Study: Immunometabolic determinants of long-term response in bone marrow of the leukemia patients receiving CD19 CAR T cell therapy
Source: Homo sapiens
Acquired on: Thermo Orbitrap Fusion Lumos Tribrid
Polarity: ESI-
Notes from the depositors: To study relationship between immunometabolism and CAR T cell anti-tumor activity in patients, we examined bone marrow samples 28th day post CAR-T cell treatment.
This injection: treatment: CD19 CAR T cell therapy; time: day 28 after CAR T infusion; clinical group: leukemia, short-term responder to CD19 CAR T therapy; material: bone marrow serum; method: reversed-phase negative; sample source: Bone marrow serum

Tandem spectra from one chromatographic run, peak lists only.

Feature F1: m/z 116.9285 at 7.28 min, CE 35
small: 73.029 | large: 99.925 / 116.928

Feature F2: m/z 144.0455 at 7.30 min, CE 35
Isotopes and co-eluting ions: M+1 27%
small: 40.995 / 41.998 / 49.907 / 49.939 / 61.937 / 88.906 | large: 100.933 / 144.045

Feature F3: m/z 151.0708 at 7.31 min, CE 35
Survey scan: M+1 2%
small: 44.998 / 107.050 / 151.070 | large: 86.051 / 88.066 / 93.034 / 106.077

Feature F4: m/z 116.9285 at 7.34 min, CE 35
small: 73.029 | large: 99.925 / 116.928

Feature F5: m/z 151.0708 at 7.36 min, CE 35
small: 151.071 | large: 86.051 / 88.067 / 93.034 / 106.077

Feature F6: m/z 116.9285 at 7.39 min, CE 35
small: 73.029 | large: 99.925 / 116.928

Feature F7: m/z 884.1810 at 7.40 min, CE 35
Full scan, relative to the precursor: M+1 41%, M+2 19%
small: 134.060 | large: 198.022 / 294.054

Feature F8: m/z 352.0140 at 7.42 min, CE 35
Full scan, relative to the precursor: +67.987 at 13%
small: 58.959 / 92.050 / 130.888 / 146.938 / 150.055 / 174.878 | large: 102.948 / 134.060 / 198.022 / 294.055

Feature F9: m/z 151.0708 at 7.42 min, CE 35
small: 93.034 / 151.070 | large: 86.051 / 88.066 / 106.077

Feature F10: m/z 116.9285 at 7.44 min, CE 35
small: 73.029 | large: 99.925 / 116.928

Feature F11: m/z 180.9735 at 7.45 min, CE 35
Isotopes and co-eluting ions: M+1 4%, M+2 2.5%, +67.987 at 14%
small: 68.995 / 112.985 | large: 44.998 / 49.003 / 92.919 / 92.993 / 136.983

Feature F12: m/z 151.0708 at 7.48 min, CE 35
small: 44.998 / 95.013 / 107.050 / 136.052 / 151.070 | large: 86.051 / 88.066 / 96.021 / 106.077

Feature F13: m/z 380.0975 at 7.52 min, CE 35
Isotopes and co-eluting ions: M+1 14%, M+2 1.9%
large: 157.041

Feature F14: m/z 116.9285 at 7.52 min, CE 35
small: 73.029 | large: 99.925 / 116.928

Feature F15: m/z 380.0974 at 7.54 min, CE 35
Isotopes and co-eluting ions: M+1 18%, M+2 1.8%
small: 158.039 | large: 157.041 / 158.045

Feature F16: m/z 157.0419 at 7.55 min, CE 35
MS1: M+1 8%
small: 58.993 / 89.024 | large: 41.998

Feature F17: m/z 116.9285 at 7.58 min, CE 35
small: 73.029 | large: 99.925 / 116.928

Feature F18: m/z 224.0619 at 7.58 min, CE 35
large: 96.960

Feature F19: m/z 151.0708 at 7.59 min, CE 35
small: 44.998 / 54.999 / 151.070 | large: 86.051 / 88.067 / 106.077

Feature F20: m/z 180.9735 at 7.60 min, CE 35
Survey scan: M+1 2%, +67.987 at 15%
small: 66.998 / 112.985 | large: 44.998 / 49.004 / 68.995 / 92.919 / 92.993 / 136.983

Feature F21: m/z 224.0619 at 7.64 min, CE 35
small: 79.957 | large: 96.960

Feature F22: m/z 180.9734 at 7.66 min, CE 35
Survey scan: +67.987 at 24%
small: 96.960 / 112.985 / 132.990 | large: 44.998 / 49.003 / 68.995 / 92.919 / 92.993 / 136.983

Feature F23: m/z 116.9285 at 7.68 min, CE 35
small: 73.029 | large: 99.925 / 116.928

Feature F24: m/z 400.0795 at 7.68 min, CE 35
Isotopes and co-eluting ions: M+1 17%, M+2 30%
large: 61.988 / 68.995 / 112.985 / 134.150 / 192.128 / 276.006 / 343.845 / 367.030

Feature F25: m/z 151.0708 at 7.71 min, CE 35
small: 44.998 / 54.999 / 75.005 / 82.993 / 90.998 / 103.000 / 151.070 | large: 86.051 / 88.066 / 106.077

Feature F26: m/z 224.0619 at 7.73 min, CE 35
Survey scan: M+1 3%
small: 79.957 | large: 96.960

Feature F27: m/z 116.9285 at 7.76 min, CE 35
small: 73.029 | large: 99.925 / 116.928

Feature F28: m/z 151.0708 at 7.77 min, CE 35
small: 44.998 / 90.998 / 130.994 / 151.070 | large: 86.051 / 88.066 / 106.077

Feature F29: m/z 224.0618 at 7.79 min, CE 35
small: 79.957 | large: 96.960

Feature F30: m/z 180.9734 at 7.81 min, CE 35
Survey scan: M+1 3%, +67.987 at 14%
small: 66.998 / 112.985 | large: 44.998 / 49.003 / 68.995 / 92.919 / 92.993 / 136.983
